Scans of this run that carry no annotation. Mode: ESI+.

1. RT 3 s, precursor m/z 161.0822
mass/charge	79.029	80.050	92.049	93.045	94.040	95.060	96.044	105.045	107.060	108.056	111.055	119.060	120.056	121.063	134.071	136.051	144.056	161.082
abundance	10.8	3.6	9.0	56.5	3.2	18.5	24.5	3.8	6.7	6.1	10.1	20.7	88.8	27.2	20.7	4.3	3.1	100.0

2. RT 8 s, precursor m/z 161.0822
mass/charge	79.029	92.050	93.045	94.040	94.053	95.060	96.044	105.045	107.060	108.056	111.055	119.060	120.056	121.063	134.071	136.050	161.082
abundance	10.0	11.1	61.5	3.8	3.9	17.8	26.2	3.5	7.2	6.9	13.5	21.4	95.5	27.1	18.4	5.2	100.0

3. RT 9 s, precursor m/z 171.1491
mass/charge	83.086	89.071	171.149
abundance	12.7	71.4	100.0

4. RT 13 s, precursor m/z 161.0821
mass/charge	78.034	79.029	80.050	92.049	93.045	94.040	94.053	95.060	96.044	105.045	107.060	108.055	110.060	111.055	119.061	120.056	121.063	134.071	136.050	144.056	161.082
abundance	3.6	12.6	3.0	9.6	63.3	3.3	3.5	21.1	24.5	3.9	5.9	8.0	2.8	10.2	20.9	92.2	27.0	18.3	4.4	3.0	100.0

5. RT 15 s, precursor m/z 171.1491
mass/charge	83.086	89.071	171.149
abundance	11.4	61.8	100.0

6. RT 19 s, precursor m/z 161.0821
mass/charge	79.029	80.050	92.049	93.045	94.040	94.053	95.060	96.044	105.045	107.060	108.056	111.055	119.060	120.056	121.063	134.071	136.051	144.056	161.082
abundance	11.4	3.2	10.2	60.2	3.7	3.2	17.7	24.5	3.6	7.0	6.2	8.3	20.8	87.5	24.9	18.2	5.5	3.0	100.0

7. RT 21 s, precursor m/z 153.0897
mass/charge	94.053	110.071	111.079	126.042	153.090
abundance	6.4	100.0	8.6	11.0	4.3

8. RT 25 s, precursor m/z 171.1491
mass/charge	83.086	89.071	171.149
abundance	13.3	70.5	100.0

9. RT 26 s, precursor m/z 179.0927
mass/charge	95.060	120.056	137.082	179.093
abundance	28.3	4.4	100.0	18.8

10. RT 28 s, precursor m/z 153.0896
mass/charge	94.053	110.071	111.079	126.042	153.090
abundance	6.5	100.0	9.8	10.1	3.4

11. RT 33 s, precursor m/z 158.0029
mass/charge	78.997	97.008	106.992	125.003
abundance	10.5	44.6	50.2	100.0

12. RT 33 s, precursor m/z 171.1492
mass/charge	84.011	88.953	88.990	89.071	102.022	106.963	107.001	112.006	120.032	124.974	130.017	138.043	148.027	166.038	171.149
abundance	4.7	59.1	5.4	9.5	19.9	10.8	9.6	10.7	17.2	4.0	100.0	6.7	36.5	4.8	12.3

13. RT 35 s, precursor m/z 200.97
mass/charge	84.960	102.970	128.019	130.017	134.999	153.010	162.994	172.978	186.984	189.955	190.954	190.989	200.973
abundance	49.2	10.2	8.8	3.1	23.9	10.9	23.0	10.3	5.9	7.2	3.6	100.0	23.3

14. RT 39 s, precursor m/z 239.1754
mass/charge	121.065	149.060	151.075	194.118	208.133
abundance	5.8	17.0	6.9	100.0	20.4

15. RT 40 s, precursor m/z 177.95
mass/charge	105.070	118.086	119.049	133.065	135.081	136.921	151.076	154.932	160.097	172.943
abundance	9.5	4.0	5.1	23.0	3.5	5.4	7.7	19.6	3.6	100.0

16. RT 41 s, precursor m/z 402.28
mass/charge	80.948	119.049	133.065	149.060	151.076	163.076	164.107	176.107	178.123	194.118	195.150	207.150	208.133	209.165	221.165	251.106	267.101	280.133	283.132	312.159	357.218
abundance	3.1	7.6	4.9	4.2	6.6	3.6	100.0	3.5	10.0	41.7	5.4	6.3	61.5	3.3	20.8	5.3	4.3	12.5	3.6	97.4	25.6

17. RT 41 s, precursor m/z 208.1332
mass/charge	79.054	91.054	103.054	105.070	133.065	151.075	163.075	165.091	208.133
abundance	6.7	10.3	3.4	44.1	59.9	100.0	17.2	4.0	64.4

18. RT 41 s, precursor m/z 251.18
mass/charge	135.080	163.075	176.107	181.086	206.118
abundance	9.9	100.0	4.2	14.1	24.8

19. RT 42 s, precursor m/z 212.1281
mass/charge	121.065	149.060	167.070	194.118	212.128
abundance	17.5	52.1	12.2	100.0	7.6

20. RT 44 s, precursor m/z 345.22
mass/charge	80.948	82.945	119.049	164.107	164.920	194.117	237.091	282.148	300.079	300.159	306.854	327.204
abundance	11.2	9.8	11.6	86.5	35.9	13.4	69.7	100.0	8.7	68.2	3.3	3.5

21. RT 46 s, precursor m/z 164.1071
mass/charge	91.054	119.049	121.065	137.060	164.107
abundance	21.5	100.0	3.8	26.5	45.8

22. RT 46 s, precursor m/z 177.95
mass/charge	119.049	133.065	136.922	154.932	160.097	172.943
abundance	4.8	5.5	5.2	20.2	4.4	100.0

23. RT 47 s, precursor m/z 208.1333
mass/charge	79.054	91.054	105.070	133.065	151.075	163.075	165.091	208.133
abundance	5.4	8.1	33.5	32.8	100.0	14.1	3.1	57.4

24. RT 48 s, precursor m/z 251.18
mass/charge	117.091	128.071	135.080	149.060	163.075	170.081	176.107	181.086	188.092	206.118
abundance	4.5	4.5	10.0	3.5	100.0	14.3	4.6	13.2	7.4	25.6

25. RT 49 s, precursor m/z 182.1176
mass/charge	91.054	119.049	137.060	159.013	164.107	182.118
abundance	5.3	47.7	17.3	6.9	100.0	3.4

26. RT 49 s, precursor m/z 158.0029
mass/charge	78.997	97.008	106.992	125.003
abundance	10.3	44.0	50.0	100.0

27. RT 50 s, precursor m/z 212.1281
mass/charge	85.029	113.964	121.065	127.039	137.060	149.060	167.034	167.071	180.102	189.001	194.118	212.129
abundance	5.5	5.7	18.0	3.7	3.8	52.0	4.1	23.5	4.4	4.2	100.0	6.5

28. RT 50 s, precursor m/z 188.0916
mass/charge	82.065	83.049	84.044	85.029	86.060	98.060	100.076	110.060	111.044	126.055	128.071	129.055	146.081	152.071	170.081	188.092
abundance	12.0	33.8	46.3	12.9	11.2	10.1	5.2	18.9	72.2	34.2	100.0	5.4	5.3	10.4	47.5	21.6

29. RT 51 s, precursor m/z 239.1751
mass/charge	105.070	121.065	133.065	149.060	151.075	163.075	194.118	208.133
abundance	5.1	5.9	9.5	16.1	26.0	6.6	100.0	72.4

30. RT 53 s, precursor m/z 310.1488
mass/charge	83.049	84.044	85.029	87.044	95.049	97.028	99.044	111.044	113.060	115.038	116.071	126.055	127.039	130.086	134.987	146.081	164.092	260.111	264.867	274.128	292.138	310.149
abundance	12.3	30.8	22.4	30.3	8.2	8.0	8.6	10.5	6.4	6.5	40.8	10.8	8.9	37.1	5.4	42.9	9.0	8.3	12.0	31.8	100.0	95.0

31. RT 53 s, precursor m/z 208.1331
mass/charge	79.054	91.054	103.054	105.070	133.065	151.075	163.075	165.091	208.133
abundance	6.0	8.9	3.1	39.6	52.1	100.0	16.7	3.6	60.4

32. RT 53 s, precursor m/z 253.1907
mass/charge	105.070	133.065	151.075	163.075	208.133
abundance	4.1	12.8	16.6	5.9	100.0

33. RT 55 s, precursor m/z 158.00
mass/charge	78.997	97.008	106.992	125.003
abundance	10.5	42.8	50.0	100.0

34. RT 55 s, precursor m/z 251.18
mass/charge	135.080	163.075	176.107	181.086	206.117
abundance	9.8	100.0	4.3	13.6	25.1

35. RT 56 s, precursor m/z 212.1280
mass/charge	121.065	149.060	167.070	194.118	212.128
abundance	18.2	55.1	33.2	100.0	6.8

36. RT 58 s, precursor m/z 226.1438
mass/charge	105.070	121.065	133.065	149.060	151.075	163.075	167.070	181.086	194.118	208.133	226.143
abundance	5.1	15.4	7.2	44.8	18.7	6.5	6.1	7.7	100.0	35.3	6.1

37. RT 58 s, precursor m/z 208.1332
mass/charge	79.054	91.054	105.070	133.065	151.075	163.075	165.091	208.133
abundance	5.5	7.9	32.2	28.7	100.0	15.4	3.2	57.9

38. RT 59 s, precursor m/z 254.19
mass/charge	133.065	134.068	151.075	152.079	164.079	208.133	209.137
abundance	3.4	6.6	9.7	14.5	4.1	18.7	100.0

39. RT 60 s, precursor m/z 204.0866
mass/charge	83.049	84.045	86.060	87.068	96.044	98.060	100.076	101.060	111.044	114.055	126.055	128.071	138.055	144.066	162.076	168.065	186.076	186.112	187.087	204.086
abundance	3.8	61.0	3.8	5.1	4.4	9.1	4.2	3.7	4.9	4.1	100.0	5.0	29.3	14.1	4.0	6.1	9.8	3.7	4.5	13.7

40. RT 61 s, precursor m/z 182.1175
mass/charge	91.054	119.049	137.060	164.107	182.117
abundance	5.4	49.0	75.2	100.0	15.2

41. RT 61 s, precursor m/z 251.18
mass/charge	133.065	135.080	163.075	176.107	181.086	192.102	206.118
abundance	3.0	10.5	100.0	4.9	12.5	4.3	27.7

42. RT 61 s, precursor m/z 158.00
mass/charge	78.997	97.008	106.992	125.002
abundance	10.3	42.7	49.0	100.0

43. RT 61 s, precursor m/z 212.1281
mass/charge	121.065	149.060	167.070	194.117	212.128
abundance	17.2	54.2	10.7	100.0	5.7

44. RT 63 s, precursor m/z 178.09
mass/charge	88.022	105.034	119.049	133.029	150.092	151.039	154.932	155.012	171.026	172.942	173.022	175.002	178.086
abundance	6.3	3.9	3.4	12.2	5.2	100.0	4.8	15.2	7.5	23.0	49.2	14.6	42.3

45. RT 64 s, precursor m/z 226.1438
mass/charge	91.054	105.070	121.065	133.065	149.060	151.075	163.075	167.070	181.086	194.118	208.133	226.143
abundance	3.5	10.8	12.9	19.6	33.8	51.6	16.9	4.9	9.9	81.0	100.0	6.5

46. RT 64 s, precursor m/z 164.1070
mass/charge	91.054	119.049	121.065	137.060	164.107
abundance	21.9	100.0	4.1	27.1	51.8

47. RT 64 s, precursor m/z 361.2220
mass/charge	129.018	139.003	150.091	157.013	164.107	177.115	185.081	194.117	316.102
abundance	100.0	4.1	3.8	8.2	3.0	23.5	45.0	3.2	10.5

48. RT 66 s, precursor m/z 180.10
mass/charge	135.044	180.102
abundance	100.0	33.2

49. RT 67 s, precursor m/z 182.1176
mass/charge	91.054	119.049	137.060	164.107	182.118
abundance	5.2	47.6	22.1	100.0	4.5

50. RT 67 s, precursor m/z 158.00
mass/charge	78.997	97.008	106.992	125.002
abundance	10.0	42.7	50.6	100.0

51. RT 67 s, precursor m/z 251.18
mass/charge	103.054	117.091	133.065	135.080	149.060	163.075	176.107	181.086	192.102	194.941	206.082	206.118	206.154	228.036
abundance	3.1	8.9	3.4	9.5	4.6	100.0	4.2	12.8	9.9	3.1	6.8	28.1	4.4	3.4

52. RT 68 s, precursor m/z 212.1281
mass/charge	121.065	149.060	167.034	167.070	194.118	212.128
abundance	16.8	50.3	5.4	17.7	100.0	12.2

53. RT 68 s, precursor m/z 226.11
mass/charge	105.070	121.065	133.065	149.060	151.075	163.075	167.070	181.050	181.086	194.118	208.097	208.133
abundance	9.3	8.1	19.0	23.6	48.1	17.2	3.5	5.2	8.2	58.2	7.9	100.0

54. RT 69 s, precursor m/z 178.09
mass/charge	105.034	133.028	151.039	172.942	173.022
abundance	4.3	12.1	100.0	7.3	5.1

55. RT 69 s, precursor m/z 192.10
mass/charge	88.022	91.054	99.044	119.049	119.994	123.964	133.065	146.060	146.980	147.044	149.060	165.055	192.102
abundance	7.4	5.9	2.0	48.4	64.0	29.3	8.0	2.0	2.6	11.9	14.2	33.6	100.0

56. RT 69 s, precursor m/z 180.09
mass/charge	135.044	180.088
abundance	100.0	25.3

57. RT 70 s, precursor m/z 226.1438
mass/charge	105.070	121.065	133.065	149.060	151.075	163.075	167.070	181.050	181.086	194.117	208.099	208.133	226.143
abundance	10.1	8.2	19.1	22.5	49.4	17.5	3.3	7.9	7.8	51.7	12.9	100.0	6.1

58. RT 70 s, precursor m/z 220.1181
mass/charge	82.065	83.049	84.044	85.028	86.060	98.060	99.044	110.060	111.044	114.055	115.039	126.055	128.071	142.086	146.081	152.071	159.065	160.097	170.081	188.092	202.108
abundance	10.3	25.8	74.2	6.2	13.6	8.9	5.9	31.8	48.3	10.0	6.9	100.0	70.1	5.7	8.8	17.8	11.8	7.7	74.7	24.5	12.0

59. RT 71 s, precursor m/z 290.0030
mass/charge	84.045	90.046	98.060	117.091	120.044	135.044	138.055	139.006	157.016	212.091	216.951	217.875	244.017	244.946	245.020	245.076	246.961	262.956	267.059	270.779	272.110	290.003
abundance	2.8	3.7	2.6	4.0	2.6	2.9	2.9	4.6	2.8	2.8	49.3	2.5	3.6	58.7	22.9	3.2	8.6	53.4	3.1	2.3	3.3	100.0

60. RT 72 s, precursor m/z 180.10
mass/charge	135.044	180.102
abundance	100.0	26.5

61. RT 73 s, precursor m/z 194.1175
mass/charge	91.054	107.049	108.081	121.065	135.044	149.060	151.075	167.070	194.118
abundance	3.4	4.0	5.1	58.0	12.8	81.1	5.8	14.4	100.0

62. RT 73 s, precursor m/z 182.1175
mass/charge	91.054	119.049	137.060	164.107	182.118
abundance	4.9	46.6	18.3	100.0	4.0

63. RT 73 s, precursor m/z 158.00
mass/charge	78.997	97.008	106.992	125.003
abundance	9.0	42.7	47.2	100.0

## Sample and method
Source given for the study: environmental samples
MS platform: Q Exactive
Preparation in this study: Dissolved organic matter extracted by solid phase extraction (PPL); untargeted LC-MS/MS on a Q Exactive.
Extract: solid phase extraction PPL
Material: coral reef dissolved organic matter (PPL extract)
Setting: coral reef incubation experiment
Title: Coral reef DOM - REACTOME Hawaii 2017
